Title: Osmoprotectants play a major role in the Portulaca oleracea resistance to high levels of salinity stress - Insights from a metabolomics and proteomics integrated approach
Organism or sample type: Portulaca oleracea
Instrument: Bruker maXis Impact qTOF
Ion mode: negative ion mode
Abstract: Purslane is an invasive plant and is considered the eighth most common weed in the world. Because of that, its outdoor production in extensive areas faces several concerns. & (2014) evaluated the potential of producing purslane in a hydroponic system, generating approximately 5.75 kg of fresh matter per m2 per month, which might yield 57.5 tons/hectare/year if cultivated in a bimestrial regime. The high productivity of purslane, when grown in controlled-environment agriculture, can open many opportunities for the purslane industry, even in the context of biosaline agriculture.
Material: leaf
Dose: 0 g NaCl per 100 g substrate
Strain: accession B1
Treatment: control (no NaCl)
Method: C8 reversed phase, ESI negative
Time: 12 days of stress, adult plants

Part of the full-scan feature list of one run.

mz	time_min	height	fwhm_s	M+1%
277.1	13.25	5.9e3	5	17
323.1	13.26	7.4e2	3	-
175.0	13.31	6.2e2	2	-
312.2	13.33	5.6e2	3	-
192.9	13.39	7.0e2	3	-
190.9	13.45	6.1e2	5	-
309.2	13.50	9.0e2	16	-
192.9	13.55	5.9e2	4	-
277.1	13.59	1.4e3	5	-
249.2	13.61	5.4e2	2	-
321.1	13.61	2.6e4	5	15
389.1	13.61	2.0e3	5	-
149.0	13.62	8.1e2	3	-
297.2	13.71	7.0e2	8	-
90.9	13.74	5.2e2	3	-
297.2	13.81	6.3e2	2	-
114.9	13.82	5.5e2	4	-
379.2	13.86	9.5e2	26	-
312.2	13.89	3.4e3	26	32
311.2	13.94	1.9e4	28	-
297.2	13.97	9.0e2	8	-
216.9	14.00	5.7e2	5	-
117.9	14.05	1.2e3	38	-
192.9	14.08	9.5e2	18	-
117.9	14.15	1.3e3	5	-
321.1	14.18	1.7e5	3	-
491.0	14.19	7.0e2	5	-
389.1	14.20	1.2e3	9	-
421.1	14.21	7.4e3	5	25
462.1	14.21	7.1e2	4	-
665.3	14.21	2.3e3	5	30
427.1	14.21	8.2e2	6	-
321.1	14.22	2.3e5	3	13
277.1	14.22	6.9e4	5	11
121.0	14.22	1.1e3	6	-
461.1	14.23	1.4e3	9	-
411.1	14.23	1.4e3	9	-
297.2	14.24	7.8e2	8	-
313.2	14.26	7.2e2	5	-
89.0	14.33	6.2e2	3	-
132.9	14.42	7.8e2	14	-
297.2	14.42	8.3e2	7	-
313.2	14.48	9.5e2	13	-
379.2	14.50	1.0e3	25	-
326.2	14.55	5.8e2	5	-
146.9	14.55	7.0e2	5	-
192.9	14.58	1.2e3	34	-
184.9	14.62	6.9e2	4	-
359.1	14.67	6.3e2	4	-
291.2	14.68	2.8e3	6	-
407.2	14.68	5.0e2	2	-
89.0	14.68	8.5e2	15	-
326.2	14.76	6.9e2	10	-
118.9	14.79	5.8e2	5	-
146.9	14.82	7.9e2	4	-
256.8	14.85	6.3e2	5	-
90.9	14.88	1.2e3	43	-
100.9	14.90	6.4e2	2	-
322.1	14.91	8.4e2	2	-
113.9	14.92	8.2e2	3	-
118.9	14.93	7.6e2	8	-
307.2	14.97	7.6e2	7	-
407.2	14.97	5.8e2	11	-
374.2	14.98	9.4e2	7	-
441.1	14.98	5.5e2	2	-
453.1	14.99	6.5e2	2	-
305.2	15.01	3.0e4	7	16
373.2	15.01	4.8e3	7	-
445.1	15.01	1.2e3	7	-
192.9	15.05	6.7e2	6	-
118.9	15.07	6.1e2	2	-
256.8	15.08	8.2e2	10	-
322.1	15.12	8.2e2	12	-
100.9	15.13	7.6e2	7	-
115.9	15.14	2.1e4	13	-
118.9	15.16	9.3e2	25	-
184.9	15.18	8.3e2	17	-
192.9	15.22	6.4e2	4	-
319.2	15.23	2.5e3	7	-
299.3	15.23	8.9e2	9	-
114.9	15.25	1.1e3	97	-
117.9	15.26	2.3e3	57	-
116.9	15.34	2.0e4	97	-
165.0	15.34	8.3e2	7	-
339.2	15.39	7.2e3	52	-
160.9	15.42	5.3e2	2	-
393.2	15.42	6.2e2	5	-
165.0	15.43	7.3e2	4	-
181.0	15.48	6.1e2	5	-
340.2	15.52	1.9e3	131	-
145.9	15.52	1.1e3	53	-
115.9	15.53	4.4e4	65	-
200.9	15.54	9.2e2	26	-
132.9	15.54	2.6e3	68	-
160.9	15.54	6.6e2	5	-
118.9	15.55	6.1e2	2	-
312.8	15.56	9.0e2	19	-
339.2	15.57	7.6e3	87	-
212.9	15.64	8.0e2	27	-
118.9	15.64	8.1e2	5	-
